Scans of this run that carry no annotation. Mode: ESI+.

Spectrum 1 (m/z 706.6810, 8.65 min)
# m/z,RA
706.6765,1000
689.5790,105
671.5741,106
671.5487,185
573.4950,257
547.4747,350
517.4127,94
433.3289,167
411.3510,123
409.3230,103
407.3130,82
385.3412,227
333.2865,91
59.0647,91

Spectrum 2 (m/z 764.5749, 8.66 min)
# m/z,RA
764.5806,1000
663.4549,22
607.3962,6
579.5393,132
551.3248,19
495.2757,8
495.2603,19
413.2596,7
102.1282,69
59.0639,19

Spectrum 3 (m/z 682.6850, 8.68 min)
# m/z,RA
682.6892,121
665.4601,1000
658.6248,37
619.6244,87
609.4039,238
607.4388,41
553.3463,77
553.3226,100
552.3232,70
497.2812,90
496.2622,76
493.4281,79
465.3909,48
370.3622,40

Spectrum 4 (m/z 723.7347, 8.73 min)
# m/z,RA
723.7302,684
706.5856,69
706.4993,62
688.5530,99
670.5617,77
663.4512,350
636.6471,70
618.5976,83
607.3964,66
551.3239,93
495.2608,107
370.3561,1000
369.3529,827
88.1120,136

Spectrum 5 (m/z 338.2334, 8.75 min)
# m/z,RA
338.2286,1000
149.0282,172
135.1228,41
60.0804,247
60.0660,146
59.0645,904

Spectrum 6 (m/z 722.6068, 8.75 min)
# m/z,RA
722.6058,433
705.6074,36
705.5588,62
705.4944,128
687.6053,36
663.4506,32
607.5613,35
371.3589,33
369.3517,1000
337.2362,37
319.2283,53
301.2182,48
161.1329,34
59.0643,36

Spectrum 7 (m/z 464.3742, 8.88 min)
# m/z,RA
464.3786,1000
447.1316,214
413.8091,59
74.0974,557

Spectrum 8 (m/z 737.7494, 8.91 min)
# m/z,RA
737.7484,1000
702.5748,11
650.6420,67
632.6329,156
630.6265,5
614.6149,15
579.5324,6
264.2678,27
88.1131,177
59.0637,5

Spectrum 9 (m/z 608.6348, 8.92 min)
# m/z,RA
608.6318,1000
606.7031,7
606.6626,6
591.6135,10
590.6276,231
340.3600,70
286.3103,35
268.2992,210

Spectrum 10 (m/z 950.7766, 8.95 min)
# m/z,RA
950.7764,809
915.7051,35
890.5706,22
672.6257,1000
599.5112,25
301.1432,32

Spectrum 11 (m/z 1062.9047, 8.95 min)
# m/z,RA
1062.9000,557
1045.8417,45
672.6294,1000
413.2655,79

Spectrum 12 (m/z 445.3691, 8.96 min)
# m/z,RA
445.3632,1000
428.3934,22
428.3699,66
427.3628,176
341.0172,39
307.2950,94
217.1178,71
204.1349,30
186.1344,58
186.1200,15
185.1145,203
139.0717,13
137.0592,25

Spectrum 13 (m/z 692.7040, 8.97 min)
# m/z,RA
692.7017,739
674.6561,60
657.5827,63
414.2719,1000
413.2647,549
339.2874,24
302.1404,250
301.1392,261
59.0639,55

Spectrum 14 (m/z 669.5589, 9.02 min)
# m/z,RA
669.5634,1000
652.5672,19
634.5807,67
603.4963,25
369.3507,575
367.3357,19
301.2446,20
301.2152,77
205.1912,15
189.1657,19
173.1302,27
149.1357,12
147.1180,17
133.1002,16

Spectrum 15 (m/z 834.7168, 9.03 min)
# m/z,RA
834.7136,1000
817.7143,120
817.6749,216
774.6191,66
589.4941,154
577.5162,87
575.4943,46
561.4569,183
549.4891,81
537.4668,117
535.4338,159
523.4741,177
521.4539,60
184.0750,139

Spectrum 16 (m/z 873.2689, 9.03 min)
# m/z,RA
873.2665,1000
867.7106,65
856.7371,65
855.7694,32
855.7402,142
786.6019,163
582.4606,13
573.5040,66
185.0694,15
184.0882,56
184.0704,158
59.0583,8

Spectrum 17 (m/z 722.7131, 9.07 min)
# m/z,RA
722.7150,1000
705.4706,63
663.4743,34
646.6575,42
575.5089,54
575.4802,40
561.4773,86
477.3957,87
463.3787,95
449.3678,35
449.3510,39
425.3647,153
423.3490,39
59.0628,137

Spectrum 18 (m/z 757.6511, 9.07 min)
# m/z,RA
757.6592,1000
697.3690,48
697.3112,71
689.5751,189
675.6520,188
675.6208,47
367.2501,17
184.0763,182
88.1093,17
59.0609,109

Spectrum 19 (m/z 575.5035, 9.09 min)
# m/z,RA
575.5023,1000
297.2002,16
280.1665,193
279.1591,190
206.0904,66
205.0857,107
175.1499,12
150.0247,74
149.0233,195
69.0731,6
59.0620,5

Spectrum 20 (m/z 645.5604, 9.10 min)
# m/z,RA
645.5665,1000
369.3512,652
367.3364,73
277.2372,25
277.2141,70
273.2667,17
259.2468,40
257.2263,14
243.2135,31
149.1320,26
147.1170,41

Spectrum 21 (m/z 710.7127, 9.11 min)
# m/z,RA
710.7118,34
693.6006,37
549.4965,34
521.4584,651
493.4244,1000
467.4086,153
465.3948,222
439.3770,335
437.3633,64
411.3466,466
183.1768,26

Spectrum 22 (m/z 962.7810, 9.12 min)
# m/z,RA
945.7462,138
927.7541,1000
649.5319,44
647.5165,63
645.4999,57
627.5376,62
625.5544,48
625.5229,125
625.5016,88
623.5093,47
601.5203,786
599.5042,108
339.2851,46
309.2140,48

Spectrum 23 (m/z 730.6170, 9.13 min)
# m/z,RA
695.5806,220
369.3526,1000
367.3343,43
327.2361,46
287.2755,23
184.0768,23
175.1466,20
147.1200,31

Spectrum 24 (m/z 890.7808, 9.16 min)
# m/z,RA
890.7737,773
873.7474,51
872.7770,27
855.7447,1000
837.7313,40
601.5165,44
599.5054,202
577.5210,115
575.5063,128
573.4911,126
261.2199,30

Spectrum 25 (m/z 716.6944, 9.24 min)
# m/z,RA
716.6923,1000
714.4349,6
699.6307,8
699.5934,48
699.5570,8
59.0630,144

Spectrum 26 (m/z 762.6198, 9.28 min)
# m/z,RA
745.6336,190
680.6212,500
601.5169,567
575.5070,147
573.4861,414
547.4757,112
545.4554,328
519.4443,208
517.4228,186
491.4075,373
489.3968,93
467.4120,139
465.3933,1000
463.3781,572

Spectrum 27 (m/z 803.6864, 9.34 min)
# m/z,RA
803.6863,1000
743.6157,12
743.4607,31
597.4868,39
547.3755,13
413.2672,559
59.0630,53

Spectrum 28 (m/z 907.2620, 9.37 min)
# m/z,RA
907.2614,1000
893.7572,14
893.7275,36
504.1115,21
430.0915,77
430.0618,20
429.0940,85
356.0770,27
355.0856,22
355.0690,56
342.0208,25
341.0170,19
282.0576,27
221.0808,22

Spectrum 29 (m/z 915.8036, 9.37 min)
# m/z,RA
898.7561,356
881.7673,53
880.7458,1000
624.5161,55
618.5153,373
617.5141,170
616.4965,480
615.5014,146
602.5236,388
601.5181,175
600.5112,72
598.4985,82
578.5246,367
577.5184,184

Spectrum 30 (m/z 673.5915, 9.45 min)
# m/z,RA
673.5969,1000
397.3112,28
385.1935,19
369.3492,441
367.3332,72
305.2592,16
305.2413,41
259.2468,30
247.2482,22
149.1407,40
147.1187,29
135.1138,16
121.1028,10

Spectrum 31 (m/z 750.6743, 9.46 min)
# m/z,RA
750.6686,1000
748.2391,9
733.6763,9
603.5403,11
575.5119,16
563.5154,9
549.4879,73
493.4245,12
491.4144,11
479.4203,17
477.3979,31
453.4017,13
451.3808,26
88.1124,156

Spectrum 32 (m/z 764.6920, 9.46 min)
# m/z,RA
764.6847,1000
663.4450,23
579.5381,147
575.4936,36
547.4722,99
521.4639,32
520.4455,23
519.4470,57
495.4079,32
493.4282,114
489.4016,22
467.3998,26
465.3917,46
102.1279,180

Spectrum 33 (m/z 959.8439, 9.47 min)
# m/z,RA
959.8428,1000
942.7631,19
942.7111,10
941.5521,7
924.7562,18
921.7648,7
899.5484,7
672.5067,8
664.4865,8
650.5220,10
606.5457,32
605.5591,8
605.5295,8
88.1139,17

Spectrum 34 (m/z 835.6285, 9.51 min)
# m/z,RA
835.6281,1000
818.6688,14
776.6019,24
776.5726,49
652.5774,28
604.5568,28
604.5225,58
603.5397,28
576.5115,193
575.5001,67
548.4791,27
445.2138,10
184.0733,16
88.1134,41

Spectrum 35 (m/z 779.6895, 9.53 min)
# m/z,RA
779.6833,1000
762.6512,22
761.6514,8
744.6257,143
743.4585,30
726.6057,8
714.5898,6
573.4752,8
506.4137,6
474.3416,19
473.3412,12
222.0463,14
221.0491,16
59.0628,57

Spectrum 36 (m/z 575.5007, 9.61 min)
# m/z,RA
575.5016,1000
280.1619,280
279.1588,310
206.0902,72
205.0837,166
150.0335,13
150.0237,34
149.0233,202
95.0934,10
59.0663,12

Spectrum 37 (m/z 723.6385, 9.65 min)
# m/z,RA
723.6300,1000
706.4839,15
663.4949,11
663.4579,198
608.5704,8
607.4202,14
607.3976,33
551.3385,16
551.3100,10
495.2586,11
59.0635,36

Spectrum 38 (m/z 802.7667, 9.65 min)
# m/z,RA
802.7630,584
785.6647,94
784.7606,1000
601.5170,220
575.5037,89
561.4959,126
547.4725,171
522.5245,207
505.4164,130
503.3943,112
502.4966,178
481.4283,346
264.2686,192
184.0771,86

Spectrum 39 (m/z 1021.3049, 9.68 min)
# m/z,RA
1021.3072,1000
837.7729,23
823.6888,39
59.0640,36

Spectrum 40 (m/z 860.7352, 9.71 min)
# m/z,RA
860.7259,1000
843.7203,71
843.6837,20
603.5399,13
601.5153,10
587.4716,24
577.5211,87
575.5018,21
573.4785,14
551.5013,119
549.4869,344
547.4697,13
313.2759,15
88.1121,17

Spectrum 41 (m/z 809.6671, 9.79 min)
# m/z,RA
809.6639,1000
807.0949,12
774.6059,6
750.5374,11
626.5173,12
529.4252,8
507.4470,10
493.4174,5
467.4030,10
184.0730,18
59.0639,16

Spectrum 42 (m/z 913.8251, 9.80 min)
# m/z,RA
896.7384,382
878.7401,24
616.5004,40
614.4869,41
613.4873,23
604.5347,315
603.5342,116
602.5212,1000
601.5187,488
600.5063,25

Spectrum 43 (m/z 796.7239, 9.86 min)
# m/z,RA
796.7204,1000
579.5159,62
578.5204,120
577.5095,26
551.4930,40
550.4822,35
523.4796,31
523.4514,37
522.4559,75
521.4471,82
499.4590,40
498.4434,65
497.4449,96
495.4337,27

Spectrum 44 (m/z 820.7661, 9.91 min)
# m/z,RA
803.7031,454
603.5259,754
602.5223,475
577.5098,296
575.4963,545
574.4914,368
549.4784,396
548.4755,339
547.4651,563
546.4606,419
523.4649,975
522.4604,1000
521.4517,855
520.4443,571

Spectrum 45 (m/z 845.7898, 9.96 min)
# m/z,RA
828.7155,736
602.5214,137
600.5069,851
599.5034,417
574.4908,486
573.4877,249
572.4755,336
571.4727,160
550.4907,500
549.4875,289
548.4746,1000
547.4716,674
546.4600,315
545.4562,179

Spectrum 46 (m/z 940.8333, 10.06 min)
# m/z,RA
940.8256,1000
925.7488,5
925.7076,8
923.7896,9
923.7512,15
641.5239,7
629.5499,51
627.5219,5
625.5164,12
603.5330,18
577.5232,6
549.5003,6
88.1130,117

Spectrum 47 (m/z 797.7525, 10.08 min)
# m/z,RA
580.5305,472
579.5302,551
578.5206,203
552.4969,531
551.4949,460
550.4932,236
526.4836,229
525.4729,214
524.4694,803
523.4627,1000
522.4606,468
498.4495,434
497.4465,790
496.4427,457

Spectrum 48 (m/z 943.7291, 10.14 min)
# m/z,RA
877.7120,58
602.5131,43
575.4946,56
89.1158,88
89.0720,39
88.1131,1000

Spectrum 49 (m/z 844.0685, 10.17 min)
# m/z,RA
549.4730,1000
547.4714,582
265.2660,232

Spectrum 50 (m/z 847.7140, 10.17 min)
# m/z,RA
830.7332,338
602.5244,608
601.5217,252
578.5243,86
576.5082,742
575.5049,379
574.4927,974
573.4886,512
552.5085,191
551.5055,117
550.4926,1000
549.4894,617
548.4774,580
547.4740,332

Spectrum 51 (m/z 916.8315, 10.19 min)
# m/z,RA
916.8257,1000
899.7673,37
881.7534,7
856.7556,5
617.5190,14
615.4992,9
612.6094,10
605.5522,201
603.5318,90
601.5140,21
264.2684,8
88.1133,146
59.0635,8

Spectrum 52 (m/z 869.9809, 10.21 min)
# m/z,RA
853.7011,494
782.6010,666
782.5746,526
603.5320,370
599.5031,622
597.4990,674
596.4946,383
588.5957,411
587.5997,319
575.5101,1000
574.4832,270
573.4917,600
552.4742,265
549.4786,294

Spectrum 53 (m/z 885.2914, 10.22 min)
# m/z,RA
885.2927,843
867.8456,335
867.7372,139
866.8344,1000
612.8812,169
611.5001,130
599.5117,105
586.5942,196
585.4810,144
581.8355,130
580.8292,188
564.4988,117
563.5026,656
264.2664,155

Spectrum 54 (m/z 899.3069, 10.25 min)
# m/z,RA
882.7643,194
881.7602,322
863.7519,45
626.5203,34
625.5190,100
604.5377,79
603.5340,250
602.5225,291
601.5176,1000
600.5074,240
599.5026,848
597.4872,38
575.5032,97
263.2365,34

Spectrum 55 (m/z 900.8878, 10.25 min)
# m/z,RA
897.9075,63
883.7663,1000
865.7531,139
627.5272,150
626.5199,120
605.5415,308
604.5384,272
603.5258,981
602.5224,921
601.5118,984
600.5070,786
599.5020,315
577.5103,110
576.5067,118

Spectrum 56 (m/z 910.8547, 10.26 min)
# m/z,RA
893.7589,509
892.8489,802
637.5178,152
625.5169,165
623.5012,216
613.5182,204
612.6073,131
611.5051,226
601.5228,80
591.5339,146
589.5189,1000
577.5173,171
563.5007,137
287.2362,83

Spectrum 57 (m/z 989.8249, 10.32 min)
# m/z,RA
989.8161,812
972.7218,27
972.6847,31
931.7865,41
931.7495,55
930.7372,37
930.7093,25
930.6912,31
929.7137,1000
904.7515,239
690.6277,23
575.4953,38
549.4781,54
59.0637,27

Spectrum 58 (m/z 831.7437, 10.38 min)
# m/z,RA
831.7511,1000
813.7263,67
603.5297,121
603.5074,29
577.5452,28
577.5226,188
577.4994,28
575.5013,714
575.4702,28
551.5040,456
549.4992,122
549.4720,85
313.2776,93
263.2355,28

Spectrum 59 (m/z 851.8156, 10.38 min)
# m/z,RA
606.5466,83
605.5397,84
604.5382,44
580.5308,161
579.5292,170
578.5136,930
577.5119,1000
576.5048,530
575.5028,107
554.5128,374
553.5082,549
552.5026,520
551.4992,382
550.4905,175

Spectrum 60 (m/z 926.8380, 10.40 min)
# m/z,RA
909.7851,847
653.5419,151
629.5449,408
628.5342,234
627.5305,606
626.5181,309
625.5100,306
624.5023,203
605.5409,1000
604.5385,974
603.5321,407
601.5195,176
579.5263,222
578.5223,216

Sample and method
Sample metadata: run type: pooled QC
Dataset: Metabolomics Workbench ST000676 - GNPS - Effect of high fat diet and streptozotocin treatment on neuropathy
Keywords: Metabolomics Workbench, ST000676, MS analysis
